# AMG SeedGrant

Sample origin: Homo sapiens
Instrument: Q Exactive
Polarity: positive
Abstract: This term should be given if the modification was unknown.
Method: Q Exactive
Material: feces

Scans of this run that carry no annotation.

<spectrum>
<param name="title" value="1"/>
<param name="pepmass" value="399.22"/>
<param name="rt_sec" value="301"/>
<mass_to_charge>81.0703 95.0858 99.0806 107.0858 109.1013 121.1014 123.1170 133.1010 135.1164 147.1165 149.1324 159.1168 161.1324 173.1322 175.1478 187.1480 199.1484 201.1639 213.1629 227.1791 243.2099 283.2414 301.2518 345.2424 381.2097 381.2760 381.3153 399.2187</mass_to_charge>
<ab>7.2 7.7 2.5 4.5 10.1 12.0 5.0 4.8 10.7 10.3 6.0 12.2 12.6 10.0 7.9 8.5 2.5 6.9 7.0 5.0 4.9 100.0 23.2 4.1 8.6 2.8 5.4 52.4</ab>
</spectrum>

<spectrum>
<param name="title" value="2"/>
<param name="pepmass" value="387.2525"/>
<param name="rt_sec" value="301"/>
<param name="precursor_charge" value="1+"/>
<mass_to_charge>81.0704 86.0967 93.0702 95.0858 105.0703 109.1012 119.0858 145.1014 147.1167 161.1322 199.1483 209.1327 211.1486 227.1430 243.1375 245.1535 259.1707 269.1534 305.2260 309.2223 315.2077 323.2354 327.2317 333.2202 341.2473 351.2311 369.2418 387.2528</mass_to_charge>
<ab>1.5 1.4 1.4 1.7 1.8 1.4 1.7 1.9 6.0 1.7 1.8 1.8 1.2 1.6 9.4 1.5 1.3 1.8 4.1 1.7 3.1 12.5 3.2 16.6 9.8 56.2 100.0 61.1</ab>
</spectrum>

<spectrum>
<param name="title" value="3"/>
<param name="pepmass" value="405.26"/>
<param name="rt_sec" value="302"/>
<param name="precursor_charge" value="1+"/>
<mass_to_charge>81.0703 93.0704 95.0857 107.0855 109.1012 137.0455 145.1010 147.1166 159.1168 161.1334 173.0962 173.1326 209.1323 215.1431 223.1481 229.1581 243.1377 257.1533 269.1552 305.2258 323.2363 327.2308 333.2209 341.2471 351.2314 369.2419 387.2521 405.2657</mass_to_charge>
<ab>3.9 2.1 3.6 3.4 1.8 1.7 4.6 4.7 1.7 1.6 1.5 1.6 5.1 1.5 1.8 3.6 12.3 1.7 3.1 7.9 26.0 2.1 15.4 17.2 57.0 100.0 82.2 35.2</ab>
</spectrum>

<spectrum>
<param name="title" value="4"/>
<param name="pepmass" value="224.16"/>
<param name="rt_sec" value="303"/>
<mass_to_charge>77.0059 81.0008 85.0657 89.9628 91.9707 95.0164 96.0890 115.0576 120.0442 132.9583 133.0679 141.9585 148.1201 150.1237 151.0783 155.9743 156.9825 159.9451 159.9689 174.9927 177.9561 178.0315 188.1526 200.9719 201.1303 206.1626 219.1408 224.1618</mass_to_charge>
<ab>2.6 1.2 1.0 1.1 1.5 13.6 1.2 1.4 1.1 1.3 52.1 5.0 1.1 1.0 5.4 14.9 12.5 1.2 8.9 5.0 9.5 1.6 1.5 29.1 48.0 1.2 1.9 100.0</ab>
</spectrum>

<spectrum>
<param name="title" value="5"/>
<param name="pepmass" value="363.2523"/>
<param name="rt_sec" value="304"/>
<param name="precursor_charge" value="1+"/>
<mass_to_charge>83.0860 95.0860 107.0864 121.1014 123.1170 126.0914 135.1169 137.0460 145.1010 147.1170 149.1327 159.1170 161.1322 171.1169 173.1327 185.1325 207.0769 251.1801 253.1939 255.2116 281.2256 299.2363 309.2208 317.2472 327.2314 345.2060 345.2421 363.2545</mass_to_charge>
<ab>1.9 4.1 1.8 2.5 2.1 8.8 1.7 2.1 3.7 4.3 4.2 3.9 2.0 1.7 4.1 1.9 1.9 1.9 13.1 4.5 20.9 45.3 4.2 39.4 66.5 5.4 100.0 70.6</ab>
</spectrum>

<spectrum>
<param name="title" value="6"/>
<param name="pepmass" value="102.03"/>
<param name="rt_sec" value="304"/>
<mass_to_charge>79.0184 84.0452 85.0655 88.0236 97.0290</mass_to_charge>
<ab>100.0 3.9 1.1 61.4 3.7</ab>
</spectrum>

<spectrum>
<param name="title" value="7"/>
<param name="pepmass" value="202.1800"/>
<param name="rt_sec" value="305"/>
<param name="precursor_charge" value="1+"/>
<mass_to_charge>156.1746 174.1851 184.1694 202.1799</mass_to_charge>
<ab>4.9 100.0 36.1 40.2</ab>
</spectrum>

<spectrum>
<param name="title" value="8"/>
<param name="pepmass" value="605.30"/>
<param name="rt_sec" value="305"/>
<mass_to_charge>89.0603 133.0862 148.0755 166.0861 229.1339 271.1429 273.1244 273.1597 289.1541 291.1699 301.1545 468.2101 480.2159 505.1329 564.1447 569.2763 582.1575 605.2991</mass_to_charge>
<ab>1.4 1.6 6.0 45.8 3.8 7.6 2.5 5.0 100.0 41.9 1.4 1.7 2.7 3.6 89.4 1.1 1.2 4.6</ab>
</spectrum>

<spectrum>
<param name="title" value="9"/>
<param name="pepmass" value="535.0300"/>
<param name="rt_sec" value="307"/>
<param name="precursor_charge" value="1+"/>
<mass_to_charge>89.0605 133.0858 142.0684 144.0841 177.1125 188.0738 261.1471 278.9865 293.9577 301.9799 302.9879 311.9689 319.9919 347.9680 348.9759 365.9789 437.3038 463.9961 489.0318 491.9936 535.0344</mass_to_charge>
<ab>1.6 0.8 0.7 3.0 0.6 43.8 0.6 0.5 7.2 10.0 19.1 0.6 4.1 11.5 31.7 0.6 0.7 1.1 1.1 0.8 100.0</ab>
</spectrum>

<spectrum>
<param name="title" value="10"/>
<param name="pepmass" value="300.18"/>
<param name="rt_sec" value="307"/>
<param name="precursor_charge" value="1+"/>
<mass_to_charge>81.0704 88.0398 95.0859 109.1013 110.0603 135.1169 138.0548 142.1589 153.1278 163.1477 177.1267 192.1746 194.1535 195.1376 208.1694 210.1849 212.1640 218.1537 236.1642 238.1801 240.1596 254.1746 254.2469 256.1907 264.1588 282.1694 283.1738 300.1799</mass_to_charge>
<ab>0.8 5.2 1.8 0.8 1.9 2.3 1.4 2.0 2.3 2.1 0.8 2.6 5.4 2.7 1.8 1.5 14.2 2.1 14.8 3.0 1.9 48.7 9.9 4.5 13.5 17.5 3.9 100.0</ab>
</spectrum>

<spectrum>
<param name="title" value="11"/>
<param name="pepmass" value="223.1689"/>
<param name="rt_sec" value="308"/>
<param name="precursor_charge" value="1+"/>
<mass_to_charge>79.0552 81.0707 83.0861 89.0604 93.0705 95.0859 105.0706 107.0857 109.1013 111.0809 121.0650 121.1014 123.0811 133.1016 135.0811 135.1172 145.1013 147.1167 149.0240 149.0963 149.1326 163.1476 165.1276 167.1071 177.1644 187.1478 205.1584 223.1686</mass_to_charge>
<ab>7.0 28.4 9.3 7.5 22.1 54.2 6.8 28.4 56.0 15.6 8.0 29.4 7.0 6.8 7.1 6.7 15.8 37.5 21.2 21.3 21.6 44.1 9.4 6.9 17.2 53.8 57.7 100.0</ab>
</spectrum>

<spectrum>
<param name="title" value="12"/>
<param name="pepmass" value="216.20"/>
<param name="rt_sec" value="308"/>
<mass_to_charge>87.0445 156.1745 174.1850 198.1849</mass_to_charge>
<ab>6.5 13.0 100.0 14.7</ab>
</spectrum>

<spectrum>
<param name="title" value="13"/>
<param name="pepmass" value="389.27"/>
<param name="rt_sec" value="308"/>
<mass_to_charge>95.0862 107.0861 109.1016 121.1017 125.0962 133.1015 145.1009 147.1166 157.1012 159.1168 161.1321 197.1327 199.1474 213.1640 227.1420 239.1425 243.1377 245.1530 253.1587 271.1693 307.2419 317.2254 325.2518 335.2363 343.2628 353.2468 371.2574 389.2681</mass_to_charge>
<ab>2.7 2.3 2.3 2.6 4.8 2.2 5.9 5.3 2.2 2.2 3.9 2.8 3.3 2.9 3.4 4.3 5.0 6.0 2.6 7.6 7.9 3.4 23.5 23.1 8.1 69.9 100.0 29.2</ab>
</spectrum>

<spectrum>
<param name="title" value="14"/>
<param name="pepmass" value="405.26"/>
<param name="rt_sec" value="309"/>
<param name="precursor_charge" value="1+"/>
<mass_to_charge>83.0478 107.0839 129.0524 145.0986 147.1142 157.0985 159.1142 169.0831 199.1458 213.1634 227.1405 229.1584 231.1745 241.1945 259.2037 271.2040 297.2188 305.2245 317.2088 323.2362 327.2328 333.2211 341.2466 351.2315 359.2575 369.2420 387.2524 405.2635</mass_to_charge>
<ab>2.0 1.8 2.0 3.8 1.9 2.0 3.1 2.8 2.2 3.5 2.5 5.7 4.4 2.9 4.7 2.9 2.4 5.2 2.4 22.9 3.3 7.6 21.5 28.1 36.2 47.0 100.0 55.8</ab>
</spectrum>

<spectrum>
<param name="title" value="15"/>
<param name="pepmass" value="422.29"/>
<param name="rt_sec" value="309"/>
<mass_to_charge>124.0394 125.0962 135.0801 183.0039 185.0208 194.0265 229.0097 245.1533 277.0091 302.9704 309.1859 323.2354 333.2213 340.2355 341.2476 351.2314 359.2578 369.2419 386.2375 387.2525 399.1533 404.0191 405.2628 417.1626 422.2920</mass_to_charge>
<ab>2.7 5.4 1.2 1.2 1.4 4.9 13.1 7.5 2.6 3.1 5.1 5.0 3.9 1.3 1.4 22.5 10.4 100.0 1.0 91.0 1.1 3.7 40.3 3.9 20.1</ab>
</spectrum>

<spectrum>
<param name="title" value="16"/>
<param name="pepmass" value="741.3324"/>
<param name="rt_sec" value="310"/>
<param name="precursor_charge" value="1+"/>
<mass_to_charge>79.0543 81.0335 299.1384 301.1538 346.1899 348.2065 392.1954 405.2031 406.2108 421.2366 447.2144 464.2171 465.2250 466.2334 571.2920 589.3010 616.2505 741.3340</mass_to_charge>
<ab>1.5 2.2 4.7 4.0 3.5 7.0 4.1 3.7 3.5 8.0 2.4 100.0 22.0 3.4 2.2 97.6 33.5 30.7</ab>
</spectrum>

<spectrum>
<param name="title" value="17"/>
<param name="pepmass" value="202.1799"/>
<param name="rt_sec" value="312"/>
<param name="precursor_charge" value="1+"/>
<mass_to_charge>130.1590 156.1745 174.1851 184.1694 202.1799</mass_to_charge>
<ab>2.1 8.3 100.0 37.7 60.5</ab>
</spectrum>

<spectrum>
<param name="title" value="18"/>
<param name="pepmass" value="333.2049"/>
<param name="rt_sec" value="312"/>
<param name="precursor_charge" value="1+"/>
<mass_to_charge>81.0709 95.0863 99.0810 107.0861 109.1016 121.1017 123.0804 129.1025 133.1020 135.1172 145.1014 147.1172 171.1167 251.1801 269.1583 269.1897 271.2073 273.1844 279.1748 279.2078 287.2012 297.1852 297.2217 305.0937 315.1957 315.2326 322.1269 333.2056</mass_to_charge>
<ab>4.0 12.4 3.4 5.9 6.3 9.8 3.5 3.4 6.8 5.1 5.0 5.6 3.7 5.0 3.6 50.0 3.5 4.9 6.1 3.4 13.2 42.6 23.7 6.5 48.2 28.9 4.8 100.0</ab>
</spectrum>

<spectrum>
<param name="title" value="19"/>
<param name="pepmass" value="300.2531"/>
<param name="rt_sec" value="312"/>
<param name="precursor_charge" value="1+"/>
<mass_to_charge>81.0703 86.0969 95.0862 109.1016 133.0862 163.1477 185.1769 205.1585 236.1641 236.2368 254.1758 254.2473 282.1721 282.2421 283.1731 300.2531</mass_to_charge>
<ab>2.3 2.8 2.4 1.1 1.2 8.9 1.3 3.0 1.2 2.2 5.5 100.0 1.0 4.4 11.8 81.7</ab>
</spectrum>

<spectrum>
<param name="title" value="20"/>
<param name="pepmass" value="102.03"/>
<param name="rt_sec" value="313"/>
<mass_to_charge>79.0184 84.0448 85.0287 85.0653 88.0236 91.0015 97.0287</mass_to_charge>
<ab>100.0 3.6 1.4 1.3 63.6 2.4 4.7</ab>
</spectrum>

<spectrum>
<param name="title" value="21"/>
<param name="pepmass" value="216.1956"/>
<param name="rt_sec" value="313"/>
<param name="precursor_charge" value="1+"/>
<mass_to_charge>81.0703 85.1016 87.0445 95.0857 155.1431 156.1745 170.1539 174.1850 188.1647 198.1850 199.1691 216.1955</mass_to_charge>
<ab>3.2 4.0 5.7 3.4 4.8 11.0 1.2 100.0 2.9 19.1 16.1 74.1</ab>
</spectrum>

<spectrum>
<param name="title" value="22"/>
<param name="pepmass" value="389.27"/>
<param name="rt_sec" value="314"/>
<mass_to_charge>81.0704 93.0701 95.0860 107.0856 121.1012 133.1014 145.1009 147.1162 159.1165 161.1327 163.1117 173.1324 175.1118 177.1274 195.1380 207.1378 211.1481 245.1543 264.0860 307.2393 317.2264 325.2528 335.2355 343.1644 353.2467 371.2575 372.2306 389.2683</mass_to_charge>
<ab>2.0 1.8 4.9 1.9 3.8 2.0 3.1 3.4 1.9 2.0 2.0 5.7 5.6 4.5 5.9 3.2 1.9 2.1 3.9 1.9 1.8 7.4 15.3 1.8 57.2 92.4 3.9 100.0</ab>
</spectrum>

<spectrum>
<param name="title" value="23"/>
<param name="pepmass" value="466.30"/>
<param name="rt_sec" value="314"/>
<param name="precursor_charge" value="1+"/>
<mass_to_charge>81.0705 95.0858 107.0858 109.1016 121.1012 126.0219 135.1170 149.1326 163.1478 177.1267 191.1428 203.1788 208.0636 245.1898 276.1252 279.0616 288.1237 290.1423 302.1416 323.2728 341.2831 356.1876 370.2033 395.2938 413.3050 430.3041 431.3159 466.2969</mass_to_charge>
<ab>1.3 1.5 1.1 1.2 1.7 17.6 4.6 2.8 3.1 1.6 1.4 1.3 3.5 1.1 1.5 3.0 1.1 1.2 1.6 11.2 14.3 1.3 1.5 1.1 4.3 3.2 1.6 100.0</ab>
</spectrum>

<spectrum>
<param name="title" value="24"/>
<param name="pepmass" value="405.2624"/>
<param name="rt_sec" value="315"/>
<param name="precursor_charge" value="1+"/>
<mass_to_charge>81.0705 86.0971 95.0858 101.0601 109.1015 121.1014 145.1016 147.1175 159.1171 169.0863 213.1655 215.1440 227.1440 229.1592 231.1742 253.1584 297.2223 305.2265 323.2367 333.2216 341.2073 341.2469 351.2310 359.2573 369.1975 369.2417 387.2523 405.2655</mass_to_charge>
<ab>2.2 2.6 2.7 2.2 1.8 2.6 5.4 2.3 2.2 2.1 2.3 1.8 2.3 5.8 2.3 1.9 1.8 5.6 23.9 11.2 3.2 36.4 33.9 21.6 2.0 56.1 100.0 54.6</ab>
</spectrum>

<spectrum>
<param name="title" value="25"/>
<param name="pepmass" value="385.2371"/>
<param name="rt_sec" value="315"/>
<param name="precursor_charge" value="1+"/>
<mass_to_charge>121.0649 131.0855 135.0803 145.1010 147.0802 147.1167 159.0804 161.0956 161.1324 171.0801 173.0960 187.1478 189.1272 207.1378 211.1114 213.1273 213.1631 225.1268 233.1530 241.1586 253.1580 321.2207 331.2047 339.1698 339.2314 349.2155 367.2260 385.2355</mass_to_charge>
<ab>18.0 4.6 19.5 4.6 19.6 6.1 5.2 7.2 8.3 8.9 20.8 8.8 6.6 5.4 6.2 4.5 6.4 6.8 9.0 4.6 4.5 35.5 22.2 14.6 11.8 35.3 100.0 16.7</ab>
</spectrum>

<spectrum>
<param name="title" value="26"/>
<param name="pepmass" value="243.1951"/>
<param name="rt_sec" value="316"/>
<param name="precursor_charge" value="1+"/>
<mass_to_charge>81.0704 83.0860 85.0653 93.0704 95.0859 97.1015 107.0858 109.1014 111.1173 113.0599 119.0854 121.1012 123.1168 133.1011 137.0958 147.1166 151.1116 163.1478 165.1636 183.1741 189.1635 197.1899 202.1798 207.1742 225.1846</mass_to_charge>
<ab>18.8 28.6 1.2 1.5 78.7 8.8 1.7 77.6 1.2 1.4 2.6 1.5 14.3 3.7 1.2 1.6 1.0 1.1 68.9 100.0 8.8 2.4 1.1 4.3 4.9</ab>
</spectrum>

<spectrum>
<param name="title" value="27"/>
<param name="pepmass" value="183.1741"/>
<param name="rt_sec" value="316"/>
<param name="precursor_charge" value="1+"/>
<mass_to_charge>79.0546 81.0704 83.0860 85.0653 93.0704 95.0859 97.1015 109.1014 113.9638 123.1168 131.9741 141.9584 159.9689 165.1636 183.1737</mass_to_charge>
<ab>1.2 27.9 18.9 2.0 1.3 100.0 6.8 38.4 10.8 6.1 4.7 3.2 3.5 1.5 1.3</ab>
</spectrum>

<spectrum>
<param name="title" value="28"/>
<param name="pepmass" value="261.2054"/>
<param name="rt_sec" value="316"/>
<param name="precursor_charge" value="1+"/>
<mass_to_charge>81.0704 83.0860 93.0705 95.0859 97.1015 105.0701 107.0858 109.1014 119.0857 121.1012 123.1168 133.1009 137.0959 147.1165 149.0232 161.1321 165.1637 183.1742 189.1635 198.1852 199.1884 207.1742 225.1844 243.1949</mass_to_charge>
<ab>10.3 16.8 1.1 40.4 4.9 1.2 1.5 42.8 2.6 1.2 8.6 2.5 1.1 2.3 4.0 1.0 50.3 100.0 11.6 1.4 9.6 6.1 4.5 1.2</ab>
</spectrum>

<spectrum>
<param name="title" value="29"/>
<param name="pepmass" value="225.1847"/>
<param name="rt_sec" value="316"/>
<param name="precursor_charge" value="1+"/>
<mass_to_charge>81.0704 83.0860 85.0651 91.0546 93.0702 95.0859 97.1015 105.0701 107.0858 109.1013 119.0855 121.1011 123.0803 123.1169 127.1118 133.1010 137.0959 147.1165 149.1324 151.1116 161.1323 163.1479 165.1636 179.1794 189.1634 197.1897 207.1740 225.1826</mass_to_charge>
<ab>42.6 19.7 7.5 7.0 10.3 55.5 17.8 8.3 15.2 53.9 20.1 11.4 5.8 23.9 12.4 27.5 9.2 12.8 9.3 6.7 10.3 12.9 86.5 6.6 100.0 32.9 67.9 37.8</ab>
</spectrum>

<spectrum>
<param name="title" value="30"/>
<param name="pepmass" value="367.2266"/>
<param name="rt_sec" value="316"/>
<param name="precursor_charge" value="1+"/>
<mass_to_charge>121.0648 131.0860 135.0804 145.1012 147.0803 147.1168 149.1326 159.0804 161.0961 161.1320 171.0802 173.0959 187.1121 187.1480 189.1274 199.1120 199.1477 211.1115 213.1635 215.1430 225.1264 233.1532 245.1535 321.2206 331.2051 339.2318 349.2152 367.2267</mass_to_charge>
<ab>22.9 4.6 21.3 5.5 20.9 6.5 4.3 7.1 8.4 7.0 10.8 25.2 4.7 12.9 6.0 4.4 5.2 7.4 8.1 4.3 6.4 10.1 4.5 35.8 19.4 9.6 31.4 100.0</ab>
</spectrum>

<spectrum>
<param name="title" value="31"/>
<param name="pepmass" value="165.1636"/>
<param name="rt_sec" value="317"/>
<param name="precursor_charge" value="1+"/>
<mass_to_charge>79.0546 81.0704 83.0860 93.0702 95.0859 97.1015 109.1014 119.0856 123.1169 165.1637</mass_to_charge>
<ab>2.4 48.2 10.5 2.0 100.0 3.1 56.2 1.6 7.6 12.6</ab>
</spectrum>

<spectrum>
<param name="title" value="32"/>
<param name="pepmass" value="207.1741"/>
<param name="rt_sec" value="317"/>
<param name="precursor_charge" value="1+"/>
<mass_to_charge>79.0547 81.0704 83.0861 85.0653 91.0547 93.0703 95.0859 99.0807 105.0701 107.0858 109.1014 111.0804 119.0856 121.1013 123.0804 123.1169 125.0963 133.1011 135.1166 137.0960 147.1167 149.1323 151.1116 161.1323 163.1478 189.1282 189.1635 207.1741</mass_to_charge>
<ab>3.5 12.1 3.2 3.9 6.6 12.0 16.2 1.2 8.4 12.7 13.3 2.3 16.7 8.6 2.7 7.1 2.2 32.9 5.6 5.9 13.0 9.0 2.6 13.1 9.1 4.1 82.6 100.0</ab>
</spectrum>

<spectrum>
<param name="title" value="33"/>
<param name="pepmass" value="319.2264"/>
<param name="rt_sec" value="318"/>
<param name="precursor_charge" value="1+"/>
<mass_to_charge>81.0704 93.0703 95.0859 107.0858 119.0855 121.1014 133.1013 135.1169 145.1013 147.1167 149.0959 159.1167 163.1116 165.0908 175.1113 177.1273 187.1477 193.1210 203.1056 219.1373 237.1475 255.2098 273.2206 283.1688 283.2048 301.1795 301.2155 319.2260</mass_to_charge>
<ab>5.6 4.7 6.0 9.3 6.0 4.8 5.3 5.0 5.6 4.1 5.3 5.0 10.9 28.4 6.7 4.5 6.1 4.2 6.2 14.9 6.2 6.5 11.2 13.4 18.8 19.1 100.0 47.2</ab>
</spectrum>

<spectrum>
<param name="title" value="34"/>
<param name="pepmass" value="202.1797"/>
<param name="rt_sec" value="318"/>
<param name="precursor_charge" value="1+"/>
<mass_to_charge>156.1746 174.1850 184.1694 202.1799</mass_to_charge>
<ab>7.6 100.0 35.2 55.9</ab>
</spectrum>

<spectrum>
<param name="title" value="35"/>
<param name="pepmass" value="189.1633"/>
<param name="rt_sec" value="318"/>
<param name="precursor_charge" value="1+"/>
<mass_to_charge>79.0548 81.0703 91.0545 93.0703 95.0860 105.0700 107.0858 109.1013 119.0856 121.1010 133.1011 143.0857 147.1167 161.1320 171.0793 171.1165 189.1634</mass_to_charge>
<ab>1.7 7.0 8.3 3.6 10.9 9.5 8.2 3.6 20.3 3.5 26.5 0.9 17.5 8.3 1.6 1.3 100.0</ab>
</spectrum>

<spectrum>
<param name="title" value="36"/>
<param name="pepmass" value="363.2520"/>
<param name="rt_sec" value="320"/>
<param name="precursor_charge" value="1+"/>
<mass_to_charge>91.0545 95.0858 107.0862 109.1013 119.0857 121.1014 123.1172 126.0910 159.1164 166.0850 189.1271 199.1478 253.1945 255.2112 257.2255 257.2675 270.2422 273.1587 281.2262 299.2362 309.2191 317.2473 327.1949 327.2309 327.2644 345.2057 345.2417 363.2516</mass_to_charge>
<ab>5.6 2.1 3.3 2.5 2.5 2.7 2.1 1.9 3.6 1.9 2.3 2.5 12.5 5.7 2.3 3.5 2.2 2.6 23.7 54.7 6.0 14.0 6.1 60.2 2.3 5.2 100.0 71.5</ab>
</spectrum>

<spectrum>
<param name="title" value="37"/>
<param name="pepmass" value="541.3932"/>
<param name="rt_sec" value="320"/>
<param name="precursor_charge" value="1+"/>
<mass_to_charge>86.0968 89.0599 99.0809 101.0967 105.0705 113.0963 115.0755 117.0911 121.1017 173.1170 175.1328 177.1322 187.1468 233.1742 234.2094 249.2057 251.1843 252.1945 291.2166 325.7041 367.2661 447.3490 481.2424 483.1319 487.3421 505.3555 523.3618 541.3911</mass_to_charge>
<ab>1.1 2.4 2.1 2.5 1.2 1.1 7.4 100.0 1.2 1.4 44.7 1.3 1.2 21.1 1.2 1.2 1.3 2.5 5.6 1.3 1.8 1.5 2.3 1.3 4.3 2.4 2.4 3.9</ab>
</spectrum>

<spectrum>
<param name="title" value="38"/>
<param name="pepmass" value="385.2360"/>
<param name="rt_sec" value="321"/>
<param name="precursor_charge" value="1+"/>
<mass_to_charge>101.0585 131.0855 135.0804 145.1009 147.1166 149.0958 159.0803 161.0957 161.1322 163.1111 171.0806 173.0957 175.1113 181.1202 185.1321 213.1270 225.1272 227.1426 231.1375 243.1377 291.1726 309.1843 321.2205 331.2045 339.2307 349.2153 367.2260 385.2367</mass_to_charge>
<ab>1.7 2.7 1.4 1.1 1.3 1.0 1.6 3.4 1.1 1.3 1.5 4.3 1.3 1.5 3.0 12.2 1.7 1.3 17.6 1.1 1.1 1.7 14.1 4.4 1.0 11.5 40.5 100.0</ab>
</spectrum>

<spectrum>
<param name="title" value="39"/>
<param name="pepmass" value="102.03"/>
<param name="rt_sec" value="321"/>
<mass_to_charge>79.0184 84.0453 85.0657 88.0236 91.0017 97.0290</mass_to_charge>
<ab>100.0 1.1 1.4 74.4 1.2 3.4</ab>
</spectrum>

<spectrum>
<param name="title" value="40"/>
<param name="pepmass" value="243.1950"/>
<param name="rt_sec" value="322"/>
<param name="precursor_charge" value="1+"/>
<mass_to_charge>75.0070 81.0703 83.0860 85.0653 93.0702 95.0859 97.1015 99.0807 101.0059 107.0862 109.1014 119.0858 121.1012 123.1169 133.1008 137.0959 142.0684 144.0638 147.1169 165.1636 183.1741 188.0733 189.1635 190.0322 192.0272 202.1804 207.1746 225.1855</mass_to_charge>
<ab>1.8 20.2 28.6 3.3 1.8 70.1 7.9 1.5 1.6 1.6 71.6 1.5 1.8 17.9 1.7 1.5 6.1 1.3 1.7 61.7 100.0 4.7 11.9 1.6 1.3 4.8 5.2 6.1</ab>
</spectrum>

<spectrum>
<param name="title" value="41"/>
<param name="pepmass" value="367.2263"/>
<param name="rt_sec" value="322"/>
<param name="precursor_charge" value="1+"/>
<mass_to_charge>131.0855 133.1014 147.1167 149.0961 159.0800 161.1323 171.0801 173.0959 175.1116 183.1175 185.1322 193.1218 195.1176 197.1319 211.1120 213.1270 225.1271 227.1421 231.1376 237.1272 239.1433 291.1732 307.2056 309.1844 321.2207 331.2045 349.2155 367.2263</mass_to_charge>
<ab>2.5 2.5 3.8 4.4 2.2 4.5 2.8 11.2 2.1 2.4 17.6 2.1 2.1 2.2 2.3 6.9 5.7 3.6 58.4 3.1 2.9 2.9 2.7 5.7 66.9 8.4 24.6 100.0</ab>
</spectrum>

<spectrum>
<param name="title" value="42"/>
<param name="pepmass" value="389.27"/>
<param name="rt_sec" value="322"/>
<mass_to_charge>81.0703 93.0703 95.0861 105.0701 107.0856 133.1013 135.1165 145.1010 147.1167 157.1016 159.1166 161.1322 173.1325 192.1017 199.1479 211.1485 213.1634 245.1529 271.1687 273.1837 307.2406 317.2258 325.2519 335.2365 343.2627 353.2467 371.2576 389.2681</mass_to_charge>
<ab>3.3 3.9 3.1 1.8 3.6 1.7 2.7 3.1 4.8 1.8 3.2 2.6 3.5 1.7 3.5 1.7 5.6 4.0 3.1 2.5 11.6 4.4 32.3 15.4 3.6 58.2 100.0 58.3</ab>
</spectrum>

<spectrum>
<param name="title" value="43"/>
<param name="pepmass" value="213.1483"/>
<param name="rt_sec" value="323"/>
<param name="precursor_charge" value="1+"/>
<mass_to_charge>79.0548 81.0704 83.0496 83.0860 85.0289 93.0703 95.0859 97.1015 99.0444 101.0236 107.0857 111.0442 117.0698 119.0855 121.0649 123.0806 133.1010 135.0805 135.1167 139.0751 149.1323 153.0907 153.1269 159.1166 167.1427 177.1272 195.1377 213.1477</mass_to_charge>
<ab>8.5 15.2 5.3 4.7 6.5 31.4 16.7 48.1 11.4 27.8 12.9 32.7 4.8 5.3 20.3 5.4 18.4 16.5 100.0 16.2 22.2 14.3 6.3 23.7 13.4 75.0 65.3 18.9</ab>
</spectrum>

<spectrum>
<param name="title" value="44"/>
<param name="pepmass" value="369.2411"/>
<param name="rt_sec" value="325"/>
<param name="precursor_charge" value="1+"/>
<mass_to_charge>95.0859 97.0652 107.0858 109.0650 133.1008 145.1010 147.0801 147.1167 163.1112 173.0958 177.1271 195.1163 197.1324 199.1479 209.1318 209.1530 211.1479 213.1632 223.1485 227.1434 227.1783 293.1889 305.2253 311.1997 323.2363 333.2206 351.2317 369.2417</mass_to_charge>
<ab>4.2 8.0 2.6 6.6 2.8 10.3 8.6 2.9 3.1 6.2 3.0 2.6 4.1 8.8 6.8 2.6 3.8 4.4 3.0 3.2 3.4 2.6 9.4 2.7 100.0 10.8 33.6 99.4</ab>
</spectrum>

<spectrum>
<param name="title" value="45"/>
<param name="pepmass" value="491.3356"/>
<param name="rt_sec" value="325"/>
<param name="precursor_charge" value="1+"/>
<mass_to_charge>81.0703 89.0600 95.0856 107.0855 109.1011 121.1012 123.1168 135.1164 145.1013 149.1325 151.0748 161.1322 165.0909 175.1107 177.0906 179.1062 191.1063 203.1062 205.1227 217.1223 231.1367 271.1671 285.2192 303.2304 419.2940 437.3061 455.3153 473.3274</mass_to_charge>
<ab>3.0 2.6 6.8 2.9 7.7 2.6 2.2 2.0 2.0 2.7 2.8 2.1 100.0 2.1 6.1 2.5 2.9 7.6 14.0 2.6 2.6 2.0 2.2 2.1 2.8 23.7 28.7 35.9</ab>
</spectrum>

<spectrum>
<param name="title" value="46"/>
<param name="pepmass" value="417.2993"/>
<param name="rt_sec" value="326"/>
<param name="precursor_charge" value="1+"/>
<mass_to_charge>85.0652 95.0863 107.0862 109.1017 119.0862 121.1015 133.1016 145.1016 147.1171 149.1329 161.1328 199.1488 201.1633 211.1475 215.1799 225.1641 240.2325 243.1369 243.1752 247.1695 323.2378 335.2711 345.2576 353.2834 363.2682 381.2782 399.2882 417.2966</mass_to_charge>
<ab>2.9 5.3 4.3 5.4 3.7 4.6 5.1 4.7 4.6 2.2 5.9 4.0 7.4 6.7 7.3 2.2 2.1 3.2 5.5 3.7 4.0 8.7 5.1 100.0 24.5 61.3 80.0 11.7</ab>
</spectrum>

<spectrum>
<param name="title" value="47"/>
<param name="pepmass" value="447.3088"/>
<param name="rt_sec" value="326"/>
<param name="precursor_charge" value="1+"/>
<mass_to_charge>81.0704 85.0653 86.0965 95.0861 99.0805 107.0857 109.1013 119.0856 131.9688 133.0646 133.1010 137.1327 138.0553 149.1326 159.1171 161.1323 189.1637 203.1028 269.1886 283.2015 287.1987 289.1504 289.2158 365.2830 393.2808 411.2893 429.2069 429.3040</mass_to_charge>
<ab>2.4 1.8 2.9 2.5 2.4 1.8 3.0 2.9 1.8 22.9 1.8 2.0 2.6 1.8 2.1 3.4 1.9 7.1 8.0 2.4 3.6 1.9 23.2 2.4 14.1 100.0 2.3 26.1</ab>
</spectrum>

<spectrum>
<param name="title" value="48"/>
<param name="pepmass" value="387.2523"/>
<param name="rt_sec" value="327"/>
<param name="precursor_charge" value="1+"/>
<mass_to_charge>95.0859 97.0652 109.0650 123.0804 145.1008 147.1171 149.0962 155.0851 159.1165 173.0956 177.1272 197.1320 199.1480 209.1323 211.1477 213.1633 223.1470 227.1427 227.1779 245.1534 293.1896 305.2253 311.1996 323.2363 333.2206 351.2312 369.2418 387.2522</mass_to_charge>
<ab>1.3 7.8 6.0 1.6 3.8 1.2 1.3 1.1 1.2 1.7 1.4 1.7 3.0 3.5 1.8 1.5 2.0 2.6 1.6 1.2 2.4 4.9 5.3 51.9 8.3 24.4 100.0 27.8</ab>
</spectrum>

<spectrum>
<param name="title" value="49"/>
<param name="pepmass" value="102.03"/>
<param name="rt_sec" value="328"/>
<mass_to_charge>79.0184 84.0448 85.0653 88.0236 91.0013 97.0288</mass_to_charge>
<ab>100.0 2.7 2.4 63.5 1.3 3.8</ab>
</spectrum>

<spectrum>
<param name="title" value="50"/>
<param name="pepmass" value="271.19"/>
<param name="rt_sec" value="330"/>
<mass_to_charge>81.0704 83.0860 95.0859 97.1015 105.0701 107.0860 109.1013 111.1171 119.0857 121.1015 123.0806 123.1167 133.1012 135.1169 137.1326 147.1163 149.1321 161.1322 175.1481 179.1424 189.1634 197.1536 207.1740 215.1791 217.1580 235.1690 253.1771 271.1888</mass_to_charge>
<ab>23.1 19.1 43.5 20.4 9.1 11.4 19.2 11.3 20.5 15.0 8.2 8.0 16.9 14.9 16.0 9.8 10.5 45.5 8.9 13.8 28.4 15.4 31.7 8.4 8.4 35.2 13.6 100.0</ab>
</spectrum>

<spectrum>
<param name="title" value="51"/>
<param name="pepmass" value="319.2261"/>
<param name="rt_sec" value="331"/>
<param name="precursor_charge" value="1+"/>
<mass_to_charge>81.0704 93.0703 95.0859 105.0700 107.0859 109.1015 115.0390 119.0856 121.1013 123.1169 133.1011 135.1167 137.0595 137.1322 145.1009 147.1165 149.1322 159.1166 161.1322 163.1479 189.1636 191.1792 219.1369 255.2099 273.2209 283.2053 301.2154 319.2262</mass_to_charge>
<ab>37.6 20.5 41.6 15.1 22.2 24.4 15.8 26.2 72.7 20.2 20.3 43.2 47.9 12.0 12.0 18.4 16.6 13.1 32.7 16.7 89.6 89.9 11.6 15.1 15.3 16.5 100.0 64.6</ab>
</spectrum>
